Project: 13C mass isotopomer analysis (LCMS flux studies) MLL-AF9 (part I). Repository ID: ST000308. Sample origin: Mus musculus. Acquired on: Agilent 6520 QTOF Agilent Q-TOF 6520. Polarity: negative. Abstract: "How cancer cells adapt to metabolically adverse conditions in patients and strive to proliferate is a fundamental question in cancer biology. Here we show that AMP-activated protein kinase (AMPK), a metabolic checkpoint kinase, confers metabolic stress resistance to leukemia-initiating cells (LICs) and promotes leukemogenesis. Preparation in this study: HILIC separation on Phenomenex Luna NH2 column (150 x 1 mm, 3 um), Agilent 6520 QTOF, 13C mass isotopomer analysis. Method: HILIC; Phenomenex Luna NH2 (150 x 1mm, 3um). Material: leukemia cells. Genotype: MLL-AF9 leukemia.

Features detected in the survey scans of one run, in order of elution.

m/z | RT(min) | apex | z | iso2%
823.576 | 5.09 | 1.4e3 | - | -
572.464 | 5.11 | 2.0e3 | - | -
390.822 | 5.11 | 1.6e3 | - | -
157.085 | 5.11 | 1.3e3 | - | -
583.323 | 5.12 | 2.3e3 | 1 | -
571.468 | 5.12 | 2.0e3 | - | -
723.504 | 5.12 | 1.5e3 | - | -
638.208 | 5.14 | 2.1e3 | - | -
170.076 | 5.14 | 1.5e3 | - | -
622.480 | 5.14 | 1.2e3 | 1 | -
760.550 | 5.14 | 1.2e3 | - | -
217.030 | 5.16 | 3.2e3 | - | -
781.493 | 5.16 | 1.9e3 | - | -
796.512 | 5.16 | 1.8e3 | - | -
865.576 | 5.16 | 1.6e3 | - | -
266.054 | 5.16 | 1.5e3 | - | -
779.528 | 5.16 | 1.4e3 | - | -
479.368 | 5.17 | 3.0e3 | - | -
243.177 | 5.17 | 1.8e3 | - | -
799.532 | 5.17 | 1.8e3 | - | -
193.057 | 5.17 | 1.4e3 | - | -
751.533 | 5.19 | 2.5e3 | - | -
204.982 | 5.19 | 1.4e3 | - | -
227.136 | 5.19 | 1.2e3 | - | -
850.594 | 5.19 | 1.2e3 | - | -
570.465 | 5.21 | 4.7e3 | - | -
795.503 | 5.21 | 3.7e3 | - | -
98.006 | 5.21 | 2.2e3 | - | -
321.078 | 5.21 | 2.0e3 | - | -
517.149 | 5.21 | 1.3e3 | - | -
864.575 | 5.22 | 3.0e3 | - | -
214.065 | 5.22 | 1.8e3 | - | -
264.057 | 5.26 | 4.1e3 | - | -
478.373 | 5.26 | 2.7e3 | - | -
345.098 | 5.26 | 1.7e3 | - | -
698.559 | 5.26 | 1.4e3 | - | -
261.054 | 5.26 | 1.4e3 | - | -
829.285 | 5.26 | 1.4e3 | 1 | -
778.528 | 5.29 | 2.6e3 | - | -
557.308 | 5.29 | 1.7e3 | - | -
395.091 | 5.29 | 1.5e3 | - | -
619.436 | 5.31 | 1.2e3 | - | -
620.478 | 5.32 | 2.4e3 | 1 | -
846.626 | 5.32 | 1.6e3 | - | -
780.526 | 5.32 | 1.4e3 | - | -
800.548 | 5.34 | 2.1e3 | - | -
798.514 | 5.34 | 2.1e3 | 1 | -
845.549 | 5.34 | 1.6e3 | - | -
266.050 | 5.34 | 1.6e3 | - | -
688.546 | 5.36 | 4.1e3 | - | -
399.051 | 5.36 | 2.0e3 | - | -
845.560 | 5.36 | 1.5e3 | - | -
176.044 | 5.36 | 1.3e3 | - | -
840.549 | 5.37 | 5.2e3 | 1 | -
870.558 | 5.37 | 4.3e3 | - | -
154.945 | 5.37 | 1.9e3 | - | -
579.079 | 5.39 | 1.6e3 | - | -
797.518 | 5.41 | 3.7e3 | - | -
282.085 | 5.41 | 1.3e3 | - | -
256.233 | 5.41 | 1.2e3 | - | -
689.554 | 5.42 | 2.7e3 | - | -
597.481 | 5.42 | 2.0e3 | - | -
136.032 | 5.44 | 4.1e3 | - | -
866.565 | 5.44 | 2.3e3 | - | -
801.560 | 5.44 | 1.9e3 | - | -
836.535 | 5.44 | 1.6e3 | - | -
193.060 | 5.44 | 1.5e3 | - | -
369.236 | 5.46 | 1.8e3 | - | -
271.153 | 5.46 | 1.4e3 | - | -
744.537 | 5.47 | 1.3e3 | - | -
227.137 | 5.47 | 1.3e3 | - | -
758.566 | 5.47 | 1.3e3 | 1 | -
368.245 | 5.47 | 1.2e3 | - | -
686.476 | 5.49 | 2.4e3 | - | -
690.534 | 5.49 | 1.2e3 | - | -
871.549 | 5.51 | 2.3e3 | - | -
209.069 | 5.51 | 1.4e3 | - | -
777.549 | 5.52 | 2.0e3 | - | -
546.463 | 5.54 | 4.4e3 | 1 | 51
172.099 | 5.54 | 1.3e3 | - | -
596.478 | 5.56 | 4.1e3 | - | -
753.545 | 5.57 | 1.4e3 | - | -
115.069 | 5.59 | 4.7e3 | - | -
712.491 | 5.59 | 3.0e3 | - | -
228.158 | 5.59 | 1.3e3 | - | -
239.071 | 5.61 | 1.6e3 | - | -
256.232 | 5.61 | 1.3e3 | - | -
827.565 | 5.61 | 1.2e3 | - | -
598.479 | 5.62 | 1.5e3 | 1 | -
176.041 | 5.66 | 1.5e3 | - | -
798.497 | 5.67 | 1.4e3 | - | -
821.535 | 5.69 | 1.6e3 | - | -
359.114 | 5.71 | 1.9e3 | - | -
517.147 | 5.72 | 1.4e3 | - | -
445.131 | 5.74 | 1.9e3 | - | -
713.495 | 5.76 | 1.4e3 | - | -
684.588 | 5.76 | 1.4e3 | 1 | -
293.174 | 5.76 | 1.2e3 | - | -
271.150 | 5.77 | 1.4e3 | - | -
467.173 | 5.77 | 1.3e3 | - | -
886.550 | 5.79 | 2.0e3 | - | -
677.547 | 5.79 | 1.8e3 | - | -
345.099 | 5.79 | 1.8e3 | - | -
800.530 | 5.81 | 1.5e3 | - | -
717.517 | 5.82 | 2.6e3 | - | -
690.521 | 5.82 | 1.9e3 | - | -
390.825 | 5.84 | 1.6e3 | - | -
827.546 | 5.86 | 1.2e3 | - | -
560.464 | 5.87 | 1.5e3 | - | -
743.516 | 5.89 | 3.4e3 | - | -
826.480 | 5.89 | 2.7e3 | - | -
116.057 | 5.89 | 1.6e3 | - | -
467.164 | 5.89 | 1.3e3 | - | -
795.529 | 5.92 | 2.9e3 | - | -
717.523 | 5.94 | 3.1e3 | - | -
74.024 | 5.94 | 1.3e3 | - | -
293.170 | 5.94 | 1.2e3 | - | -
765.553 | 5.96 | 5.6e3 | - | -
770.522 | 5.96 | 4.0e3 | - | -
395.092 | 5.96 | 1.5e3 | - | -
284.266 | 5.96 | 1.3e3 | - | -
558.464 | 5.97 | 3.5e3 | - | -
744.533 | 5.97 | 1.4e3 | - | -
115.075 | 5.99 | 3.3e3 | - | -
121.030 | 5.99 | 2.3e3 | - | -
345.106 | 5.99 | 2.3e3 | - | -
424.789 | 5.99 | 1.4e3 | - | -
847.571 | 5.99 | 1.2e3 | - | -
825.485 | 6.01 | 1.8e3 | - | -
743.527 | 6.04 | 2.9e3 | - | -
771.524 | 6.04 | 1.5e3 | - | -
559.467 | 6.06 | 1.5e3 | - | -
193.062 | 6.07 | 1.7e3 | - | -
272.101 | 6.14 | 1.3e3 | - | -
345.100 | 6.16 | 2.2e3 | - | -
850.508 | 6.16 | 1.7e3 | - | -
467.165 | 6.16 | 1.6e3 | - | -
588.475 | 6.16 | 1.2e3 | - | -
361.116 | 6.17 | 1.4e3 | - | -
286.100 | 6.19 | 2.2e3 | - | -
852.509 | 6.21 | 1.3e3 | - | -
824.479 | 6.22 | 3.6e3 | - | -
871.549 | 6.22 | 1.9e3 | - | -
360.120 | 6.22 | 1.2e3 | - | -
867.590 | 6.26 | 1.8e3 | - | -
256.235 | 6.27 | 1.8e3 | - | -
847.573 | 6.27 | 1.2e3 | - | -
659.196 | 6.29 | 1.2e3 | - | -
176.043 | 6.31 | 1.9e3 | - | -
172.097 | 6.32 | 2.9e3 | - | -
235.108 | 6.36 | 1.4e3 | - | -
304.052 | 6.37 | 1.6e3 | - | -
236.175 | 6.37 | 1.3e3 | - | -
128.034 | 6.39 | 3.1e3 | - | -
866.589 | 6.39 | 2.7e3 | - | -
391.287 | 6.41 | 2.6e3 | 1 | -
154.946 | 6.41 | 2.2e3 | - | -
176.045 | 6.41 | 1.6e3 | - | -
227.200 | 6.42 | 1.9e3 | - | -
851.503 | 6.42 | 1.4e3 | - | -
121.029 | 6.44 | 4.2e3 | - | -
844.558 | 6.44 | 3.6e3 | - | -
228.160 | 6.44 | 3.0e3 | - | -
467.170 | 6.44 | 1.8e3 | - | -
265.121 | 6.44 | 1.5e3 | - | -
223.027 | 6.47 | 1.9e3 | - | -
154.944 | 6.47 | 1.8e3 | - | -
270.083 | 6.47 | 1.5e3 | - | -
293.169 | 6.47 | 1.5e3 | - | -
146.081 | 6.49 | 1.7e3 | - | -
305.048 | 6.51 | 2.8e3 | - | -
793.306 | 6.51 | 1.2e3 | - | -
389.305 | 6.52 | 2.7e3 | 1 | -
851.515 | 6.52 | 1.5e3 | - | -
275.103 | 6.52 | 1.2e3 | - | -
177.026 | 6.54 | 1.9e3 | - | -
802.552 | 6.56 | 3.1e3 | - | -
130.154 | 6.56 | 1.2e3 | - | -
743.544 | 6.57 | 3.3e3 | - | -
467.171 | 6.57 | 1.7e3 | - | -
386.820 | 6.57 | 1.3e3 | - | -
359.116 | 6.59 | 3.8e3 | 1 | -
852.504 | 6.59 | 2.0e3 | 1 | 39
896.012 | 6.59 | 2.0e3 | - | -
172.957 | 6.61 | 3.6e3 | - | -
289.058 | 6.61 | 2.3e3 | 1 | -
284.266 | 6.61 | 1.3e3 | - | -
845.570 | 6.62 | 3.3e3 | - | -
776.540 | 6.62 | 2.9e3 | 1 | -
826.529 | 6.62 | 1.8e3 | - | -
850.584 | 6.62 | 1.3e3 | - | -
221.091 | 6.64 | 1.8e3 | - | -
271.149 | 6.66 | 1.6e3 | - | -
407.155 | 6.67 | 3.4e3 | 1 | -
345.109 | 6.67 | 2.4e3 | - | -
294.073 | 6.67 | 1.8e3 | - | -
241.214 | 6.67 | 1.2e3 | - | -
479.172 | 6.69 | 3.6e3 | - | -
391.288 | 6.69 | 2.8e3 | - | -
117.054 | 6.69 | 2.2e3 | - | -
847.580 | 6.69 | 1.4e3 | - | -
466.173 | 6.71 | 4.4e3 | - | -
850.495 | 6.71 | 2.4e3 | - | -
525.142 | 6.71 | 2.4e3 | - | -
846.596 | 6.71 | 2.0e3 | - | -
199.168 | 6.71 | 1.6e3 | - | -
146.026 | 6.74 | 1.2e3 | - | -
207.068 | 6.76 | 5.8e3 | - | -
241.119 | 6.76 | 3.0e3 | - | -
705.990 | 6.76 | 2.2e3 | - | -
727.992 | 6.76 | 1.6e3 | - | -
966.998 | 6.76 | 1.5e3 | - | -
740.537 | 6.77 | 3.3e3 | - | -
480.174 | 6.77 | 1.6e3 | - | -
199.167 | 6.77 | 1.2e3 | - | -
211.078 | 6.79 | 2.4e3 | - | -
163.040 | 6.79 | 1.4e3 | - | -
173.114 | 6.79 | 1.2e3 | - | -
345.106 | 6.81 | 2.3e3 | - | -
196.028 | 6.82 | 1.7e3 | - | -
158.082 | 6.82 | 1.3e3 | - | -
214.144 | 6.84 | 1.8e3 | - | -
272.101 | 6.84 | 1.2e3 | - | -
172.059 | 6.86 | 1.4e3 | - | -
193.053 | 6.86 | 1.2e3 | - | -
321.074 | 6.87 | 2.2e3 | - | -
424.787 | 6.89 | 1.4e3 | - | -
846.583 | 6.89 | 1.2e3 | - | -
386.823 | 6.91 | 1.3e3 | - | -
360.117 | 6.92 | 1.2e3 | - | -
850.595 | 6.96 | 1.2e3 | - | -
223.029 | 6.96 | 1.2e3 | - | -
467.164 | 6.97 | 1.3e3 | - | -
305.051 | 6.99 | 1.5e3 | - | -
939.528 | 6.99 | 1.5e3 | 1 | -
221.091 | 6.99 | 1.4e3 | - | -
138.018 | 6.99 | 1.3e3 | - | -
390.825 | 7.01 | 1.5e3 | - | -
256.236 | 7.01 | 1.3e3 | - | -
395.092 | 7.02 | 1.7e3 | - | -
211.075 | 7.02 | 1.2e3 | - | -
637.207 | 7.04 | 4.9e3 | - | -
588.479 | 7.04 | 1.5e3 | - | -
515.151 | 7.06 | 2.6e3 | 1 | -
445.130 | 7.06 | 1.9e3 | - | -
345.096 | 7.06 | 1.9e3 | - | -
422.791 | 7.06 | 1.2e3 | - | -
741.548 | 7.07 | 1.8e3 | - | -
872.552 | 7.07 | 1.2e3 | - | -
327.030 | 7.09 | 2.6e3 | - | -
369.240 | 7.09 | 2.3e3 | - | -
826.568 | 7.09 | 2.0e3 | - | -
388.824 | 7.09 | 1.8e3 | - | -
846.574 | 7.09 | 1.5e3 | - | -
502.099 | 7.09 | 1.4e3 | - | -
761.549 | 7.09 | 1.3e3 | - | -
740.550 | 7.11 | 4.4e3 | 1 | -
638.208 | 7.11 | 2.3e3 | - | -
677.546 | 7.11 | 2.0e3 | - | -
653.115 | 7.11 | 1.7e3 | - | -
258.920 | 7.11 | 1.3e3 | - | -
127.007 | 7.12 | 1.5e3 | - | -
744.558 | 7.14 | 1.9e3 | 1 | -
829.284 | 7.14 | 1.7e3 | - | -
320.124 | 7.14 | 1.6e3 | - | -
822.562 | 7.14 | 1.5e3 | - | -
679.538 | 7.14 | 1.3e3 | - | -
227.199 | 7.14 | 1.3e3 | - | -
317.118 | 7.14 | 1.2e3 | - | -
395.273 | 7.16 | 1.6e3 | - | -
649.468 | 7.16 | 1.3e3 | - | -
130.994 | 7.16 | 1.2e3 | - | -
517.147 | 7.16 | 1.2e3 | - | -
1006.585 | 7.17 | 3.8e3 | - | -
746.529 | 7.17 | 2.5e3 | - | -
911.564 | 7.19 | 5.7e3 | - | -
653.120 | 7.19 | 2.1e3 | - | -
677.538 | 7.19 | 1.9e3 | - | -
466.154 | 7.19 | 1.3e3 | - | -
874.096 | 7.21 | 3.6e3 | - | -
251.021 | 7.21 | 2.7e3 | - | -
1131.601 | 7.21 | 1.9e3 | 1 | -
896.072 | 7.21 | 1.9e3 | - | -
620.467 | 7.21 | 1.5e3 | - | -
611.488 | 7.21 | 1.4e3 | - | -
827.573 | 7.21 | 1.3e3 | - | -
133.049 | 7.21 | 1.2e3 | - | -
624.065 | 7.22 | 5.0e3 | 1 | 34
273.000 | 7.22 | 3.1e3 | - | -
1007.587 | 7.22 | 1.9e3 | - | -
748.553 | 7.22 | 1.6e3 | - | -
1032.583 | 7.22 | 1.6e3 | - | -
876.093 | 7.22 | 1.5e3 | - | -
631.138 | 7.24 | 5.0e3 | 1 | 24
771.062 | 7.24 | 3.0e3 | - | -
912.568 | 7.24 | 3.0e3 | - | -
374.035 | 7.24 | 2.5e3 | - | -
443.237 | 7.24 | 1.4e3 | - | -
558.986 | 7.24 | 1.2e3 | - | -
749.080 | 7.26 | 5.6e3 | 1 | 34
286.977 | 7.26 | 5.2e3 | - | -
501.066 | 7.26 | 4.9e3 | - | -
756.153 | 7.26 | 2.8e3 | - | -
383.108 | 7.26 | 2.3e3 | - | -
871.556 | 7.26 | 2.0e3 | - | -
881.168 | 7.26 | 1.8e3 | 1 | -
728.542 | 7.26 | 1.2e3 | - | -
910.556 | 7.27 | 5.1e3 | - | -
382.112 | 7.27 | 3.3e3 | - | -
811.525 | 7.27 | 2.6e3 | - | -
506.123 | 7.27 | 2.5e3 | - | -
537.006 | 7.27 | 2.1e3 | - | -
272.005 | 7.27 | 2.0e3 | - | -
646.047 | 7.27 | 1.9e3 | - | -
875.096 | 7.27 | 1.4e3 | - | -
227.103 | 7.27 | 1.3e3 | - | -
778.135 | 7.27 | 1.3e3 | - | -
523.106 | 7.27 | 1.2e3 | - | -
249.974 | 7.27 | 1.2e3 | - | -
908.587 | 7.29 | 4.0e3 | - | -
754.536 | 7.29 | 2.6e3 | - | -
610.486 | 7.29 | 2.0e3 | - | -
528.106 | 7.29 | 1.6e3 | - | -
396.016 | 7.29 | 1.2e3 | - | -
79.957 | 7.31 | 5.3e3 | - | -
543.014 | 7.31 | 2.1e3 | - | -
267.074 | 7.31 | 2.0e3 | - | -
832.517 | 7.31 | 2.0e3 | - | -
417.999 | 7.31 | 1.9e3 | - | -
677.538 | 7.32 | 2.2e3 | - | -
913.563 | 7.32 | 1.4e3 | - | -
560.474 | 7.34 | 2.3e3 | - | -
699.496 | 7.34 | 1.5e3 | - | -
599.501 | 7.34 | 1.5e3 | - | -
581.071 | 7.34 | 1.2e3 | - | -
503.095 | 7.36 | 1.9e3 | 1 | -
815.558 | 7.36 | 1.8e3 | - | -
502.100 | 7.36 | 1.7e3 | - | -
132.012 | 7.36 | 1.2e3 | - | -
807.507 | 7.37 | 3.3e3 | - | -
839.546 | 7.37 | 1.5e3 | - | -
620.457 | 7.37 | 1.4e3 | - | -
168.041 | 7.37 | 1.4e3 | - | -
749.536 | 7.39 | 3.7e3 | - | -
558.464 | 7.39 | 2.7e3 | 1 | -
892.592 | 7.39 | 1.3e3 | - | -
130.992 | 7.39 | 1.3e3 | - | -
832.634 | 7.39 | 1.2e3 | 1 | -
679.509 | 7.41 | 1.2e3 | - | -
330.084 | 7.41 | 1.2e3 | - | -
181.965 | 7.42 | 5.8e3 | - | -
649.474 | 7.42 | 1.6e3 | - | -
685.590 | 7.42 | 1.2e3 | - | -
673.480 | 7.44 | 5.8e3 | 1 | -
619.434 | 7.44 | 3.9e3 | - | -
183.962 | 7.44 | 2.5e3 | - | -
847.542 | 7.44 | 2.2e3 | - | -
671.471 | 7.44 | 1.6e3 | - | -
982.556 | 7.44 | 1.3e3 | - | -
889.589 | 7.46 | 2.4e3 | - | -
763.518 | 7.46 | 2.1e3 | - | -
873.449 | 7.46 | 1.9e3 | 1 | -
727.991 | 7.46 | 1.7e3 | - | -
705.988 | 7.46 | 1.7e3 | - | -
256.233 | 7.46 | 1.2e3 | - | -
891.590 | 7.47 | 2.1e3 | - | -
748.541 | 7.47 | 1.7e3 | - | -
678.543 | 7.47 | 1.3e3 | - | -
620.448 | 7.49 | 1.7e3 | - | -
865.564 | 7.49 | 1.3e3 | - | -
330.976 | 7.49 | 1.2e3 | - | -
645.450 | 7.51 | 3.6e3 | 1 | -
258.920 | 7.51 | 2.3e3 | - | -
751.555 | 7.51 | 1.6e3 | - | -
227.104 | 7.51 | 1.5e3 | - | -
648.468 | 7.52 | 3.4e3 | - | -
678.454 | 7.52 | 2.5e3 | - | -
847.637 | 7.52 | 2.5e3 | - | -
261.056 | 7.52 | 1.7e3 | - | -
744.550 | 7.52 | 1.7e3 | - | -
187.107 | 7.54 | 3.6e3 | - | -
677.459 | 7.56 | 2.8e3 | - | -
800.544 | 7.56 | 1.2e3 | - | -
368.245 | 7.57 | 1.6e3 | - | -
261.055 | 7.57 | 1.6e3 | - | -
721.498 | 7.57 | 1.2e3 | - | -
788.526 | 7.59 | 2.3e3 | - | -
848.609 | 7.59 | 1.5e3 | - | -
741.548 | 7.59 | 1.2e3 | - | -
874.568 | 7.59 | 1.2e3 | - | -
232.923 | 7.61 | 2.2e3 | - | -
326.035 | 7.61 | 1.7e3 | - | -
849.636 | 7.61 | 1.5e3 | - | -
148.992 | 7.61 | 1.4e3 | - | -
198.953 | 7.61 | 1.4e3 | - | -
636.518 | 7.61 | 1.2e3 | - | -
844.571 | 7.64 | 3.1e3 | - | -
850.499 | 7.64 | 1.5e3 | 1 | -
331.102 | 7.64 | 1.2e3 | - | -
676.458 | 7.66 | 5.6e3 | - | -
